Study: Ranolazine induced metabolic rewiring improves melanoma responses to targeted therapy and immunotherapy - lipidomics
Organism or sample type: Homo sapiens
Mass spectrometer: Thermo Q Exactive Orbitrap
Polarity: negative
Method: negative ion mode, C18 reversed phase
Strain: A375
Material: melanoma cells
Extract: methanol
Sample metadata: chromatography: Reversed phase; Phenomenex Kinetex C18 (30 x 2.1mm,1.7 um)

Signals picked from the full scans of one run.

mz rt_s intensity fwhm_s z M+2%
197.081 165 5.1e4 13 - -
269.103 165 4.8e4 17 - -
297.134 165 4.8e4 16 - -
195.138 165 4.8e4 10 - -
313.202 165 4.3e4 6 - -
291.145 165 4.2e4 12 - -
159.102 165 4.0e4 9 - -
329.197 165 4.0e4 12 - -
231.124 165 3.7e4 3 - -
247.119 165 3.2e4 6 - -
158.938 166 9.5e4 33 - -
317.124 166 6.4e4 19 - -
665.440 166 5.8e4 2 - -
671.417 166 5.6e4 2 - -
311.150 166 5.1e4 15 - -
261.098 166 4.7e4 9 - -
433.244 166 4.4e4 11 - -
1010.584 166 8.5e4 2 1 -
209.949 166 5.4e4 6 - -
501.270 166 4.3e4 5 - -
339.145 166 3.1e4 5 - -
183.113 167 4.4e4 5 - -
474.388 167 3.8e4 2 - -
470.757 167 7.1e4 5 - -
245.139 167 4.8e4 12 - -
499.365 167 4.1e4 4 - -
551.468 167 1.0e5 10 - -
447.384 167 6.3e4 2 - -
425.401 167 6.0e4 14 - -
173.081 167 5.6e4 30 - -
441.322 167 4.6e4 27 - -
187.133 167 4.4e4 23 - -
495.406 167 4.4e4 7 - -
145.086 167 4.2e4 25 - -
226.145 167 3.9e4 3 - -
160.978 167 3.4e4 6 - -
186.113 167 3.3e4 2 - -
482.228 168 1.2e5 12 - -
805.488 168 9.1e4 3 - -
691.456 168 7.9e4 3 - -
965.517 168 7.6e4 7 - -
399.275 168 5.0e4 8 - -
454.194 168 4.6e4 2 - -
211.170 168 3.8e4 4 - -
595.494 168 3.8e4 3 - -
201.925 169 1.6e5 4 - -
589.518 169 1.5e5 3 - -
365.304 169 1.5e5 4 - -
341.223 169 1.3e5 4 - -
159.978 169 9.5e4 27 - -
381.242 169 8.5e4 3 - -
758.417 169 7.8e4 2 - -
441.251 169 6.2e4 13 - -
303.145 169 5.0e4 29 - -
367.246 169 4.8e4 3 - -
477.358 169 4.6e4 6 - -
661.409 169 4.4e4 4 - -
385.260 169 4.3e4 5 - -
297.207 169 3.9e4 3 - -
516.230 169 3.8e4 8 - -
343.249 169 3.6e4 6 - -
607.422 169 1.0e5 4 - -
447.272 169 7.7e4 5 - -
417.413 169 6.7e4 3 - -
259.082 169 6.3e4 20 - -
609.547 169 5.1e4 5 - -
439.416 169 5.0e4 11 - -
171.019 169 4.5e4 18 - -
879.504 169 4.4e4 3 - -
457.209 169 3.7e4 3 - -
508.281 170 6.2e4 3 - -
243.087 170 6.0e4 20 - -
153.102 170 4.9e4 3 - -
136.076 170 3.7e4 3 - -
614.359 170 1.2e5 16 1 -
717.472 170 9.3e4 3 - -
455.230 170 5.7e4 14 - -
183.102 170 5.2e4 33 - -
455.265 170 4.3e4 9 - -
329.197 170 3.9e4 2 - -
371.281 170 3.9e4 2 - -
495.263 170 3.7e4 3 - -
341.161 170 6.7e4 34 - -
150.066 170 5.3e4 8 - -
353.197 170 3.2e4 3 - -
417.376 171 6.2e4 6 - -
286.166 171 6.1e4 17 - -
905.519 171 5.8e4 7 - -
417.561 171 5.3e4 5 - -
255.160 171 4.7e4 7 - -
355.213 171 4.4e4 18 - -
197.154 171 4.0e4 13 - -
552.266 171 3.5e4 3 - -
843.517 171 1.3e5 6 1 99
944.502 171 8.7e4 6 - -
931.535 171 7.0e4 2 - -
461.275 171 4.0e4 10 - -
427.197 171 3.7e4 5 - -
231.124 171 3.3e4 2 - -
495.442 172 1.6e5 16 1 -
471.262 172 1.3e5 13 - -
743.488 172 1.3e5 5 1 -
463.416 172 6.3e4 6 - -
756.483 172 5.9e4 9 - -
515.431 172 5.2e4 12 - -
166.039 172 4.1e4 2 - -
755.347 173 1.1e5 4 - -
509.457 173 6.9e4 15 - -
443.265 173 4.9e4 17 - -
297.134 173 4.8e4 9 - -
587.341 173 4.7e4 11 - -
534.355 173 3.9e4 3 - -
485.276 173 3.5e4 6 - -
209.129 173 3.3e4 5 - -
731.535 173 8.5e4 4 - -
385.312 173 7.7e4 2 - -
643.435 173 7.3e4 6 - -
931.594 173 4.6e4 3 - -
169.097 173 4.4e4 9 - -
1166.725 173 3.9e4 2 - -
951.513 174 7.8e4 6 2 -
335.296 174 7.6e4 3 - -
939.522 174 7.4e4 2 - -
793.503 174 5.8e4 8 - -
780.482 174 5.7e4 3 - -
539.468 174 5.0e4 9 - -
183.138 174 4.4e4 16 - -
183.113 174 4.1e4 6 - -
163.087 174 3.4e4 6 - -
421.310 175 1.3e5 3 - -
819.413 175 8.4e4 4 - -
269.151 175 6.7e4 9 - -
794.503 175 5.6e4 8 - -
239.092 175 4.9e4 6 - -
437.364 175 3.8e4 4 - -
212.129 175 3.5e4 4 - -
1382.817 175 1.5e5 5 1 42
669.604 175 1.3e5 3 - -
637.578 175 8.6e4 23 - -
539.326 175 3.9e4 2 - -
983.460 176 1.3e5 4 1 -
669.450 176 8.5e4 4 - -
613.563 176 8.2e4 3 - -
619.435 176 8.1e4 3 - -
771.932 176 5.9e4 4 - -
323.296 176 5.4e4 4 - -
195.138 176 3.7e4 8 - -
329.288 176 8.0e4 17 - -
845.428 176 7.6e4 5 - -
161.913 176 5.6e4 7 - -
531.281 176 4.3e4 9 - -
895.534 177 1.1e5 6 1 -
361.311 177 8.8e4 5 - -
375.293 177 7.9e4 14 - -
707.489 177 5.4e4 3 - -
157.097 177 4.9e4 14 - -
158.126 177 3.9e4 8 - -
795.519 178 1.5e5 6 - -
239.077 178 7.7e4 40 - -
200.858 178 7.0e4 9 - -
135.894 178 8.5e4 8 - -
695.465 179 1.0e5 3 - -
521.457 179 4.2e4 6 - -
225.025 180 1.4e5 4 - -
821.428 180 1.1e5 3 - -
798.531 180 1.0e5 8 1 -
283.192 180 9.4e4 22 - -
333.156 180 6.3e4 40 - -
413.182 180 5.5e4 15 - -
223.145 180 5.4e4 14 - -
623.526 180 5.1e4 7 - -
267.197 180 5.0e4 6 - -
829.521 181 1.4e5 3 - -
449.294 181 1.4e5 21 1 -
429.213 181 1.1e5 42 - -
535.473 181 8.8e4 22 - -
479.447 181 8.3e4 22 - -
961.476 181 7.8e4 4 - -
361.187 181 6.1e4 22 - -
343.140 181 6.1e4 35 - -
467.447 181 6.0e4 12 - -
345.228 181 5.7e4 15 - -
347.171 181 5.6e4 34 - -
491.286 181 5.2e4 5 - -
534.354 181 4.9e4 7 - -
345.192 181 4.9e4 6 - -
489.234 181 4.5e4 7 - -
783.379 181 1.6e5 2 - -
593.515 181 1.1e5 22 - -
697.481 181 1.1e5 6 - -
685.527 181 8.3e4 4 - -
659.466 181 7.4e4 7 - -
581.516 181 7.4e4 4 - -
285.171 181 7.3e4 27 - -
607.567 181 7.2e4 10 - -
221.390 181 6.9e4 3 - -
325.166 181 5.8e4 10 - -
563.505 181 5.6e4 9 - -
136.076 181 5.4e4 18 - -
685.482 181 5.1e4 6 - -
